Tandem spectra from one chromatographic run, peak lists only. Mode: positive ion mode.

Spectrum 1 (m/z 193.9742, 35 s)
102.0219 72
107.0490 68
107.9600 185
108.9611 821
111.9684 57
130.0168 555
135.0440 999
141.9704 54
148.0273 187
152.9510 206
169.9604 48
170.9608 266
170.9741 53

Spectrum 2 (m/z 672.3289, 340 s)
268.0970 999
286.1075 558
314.1389 468

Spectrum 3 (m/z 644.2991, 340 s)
268.0970 999
286.1075 626
314.1389 366

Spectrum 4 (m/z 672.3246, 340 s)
268.0970 999
286.1076 559
314.1387 500

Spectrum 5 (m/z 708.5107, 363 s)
327.0780 104
383.1410 271
439.2034 567
495.2660 999
497.2710 76
551.3282 488
607.3909 594
609.4007 47
663.4540 422

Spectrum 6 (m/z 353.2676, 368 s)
81.0701 45
83.0854 44
93.0695 44
95.0857 75
97.0647 53
97.1017 64
109.1010 98
121.0645 47
121.1010 65
123.0804 106
174.7921 39
353.2665 999

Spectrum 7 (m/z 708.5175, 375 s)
86.0852 56
91.0571 62
115.9571 41
217.1229 117
278.2189 63
296.1430 46
327.0780 100
383.1386 230
439.2052 513
440.2074 78
495.2672 999
496.2686 122
497.2721 73
551.3303 502
553.3353 77
607.3932 554
609.3915 61
625.9625 49
663.4527 469
665.4582 92

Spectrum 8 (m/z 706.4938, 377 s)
122.8522 44
327.0782 129
380.7493 45
383.1407 335
439.2047 400
495.2659 999
501.6779 52
551.3273 543
607.3910 433
663.4554 355

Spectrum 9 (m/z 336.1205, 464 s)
87.9769 7
90.9766 155
91.8648 10
158.9642 114
185.7864 6
226.9521 43
227.2673 7
279.0941 7
295.1148 23
308.0894 24
336.1206 999

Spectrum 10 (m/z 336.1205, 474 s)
90.9767 200
158.9642 130
226.9514 71
279.0928 17
295.1152 23
308.0900 26
336.1207 999

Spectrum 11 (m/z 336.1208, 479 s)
90.9767 190
158.9642 150
226.9518 71
279.0933 13
295.1157 28
308.0903 30
336.1206 999

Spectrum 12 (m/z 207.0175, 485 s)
115.9641 999
116.9719 67
133.9746 402
156.9906 151
165.1134 42
165.9909 74
184.0015 149

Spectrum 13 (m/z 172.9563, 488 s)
90.9032 290
99.0032 112
122.0192 620
131.9297 218
132.0035 143
145.0352 70
149.9404 778
150.0141 999
167.9509 79
172.9564 118

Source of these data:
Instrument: Q Exactive
Study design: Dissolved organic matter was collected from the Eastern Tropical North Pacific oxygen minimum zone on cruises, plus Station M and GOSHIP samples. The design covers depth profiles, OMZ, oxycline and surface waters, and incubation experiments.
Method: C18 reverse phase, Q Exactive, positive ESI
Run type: pooled QC
Project: Lab ETNP 2017 and 2018
MassIVE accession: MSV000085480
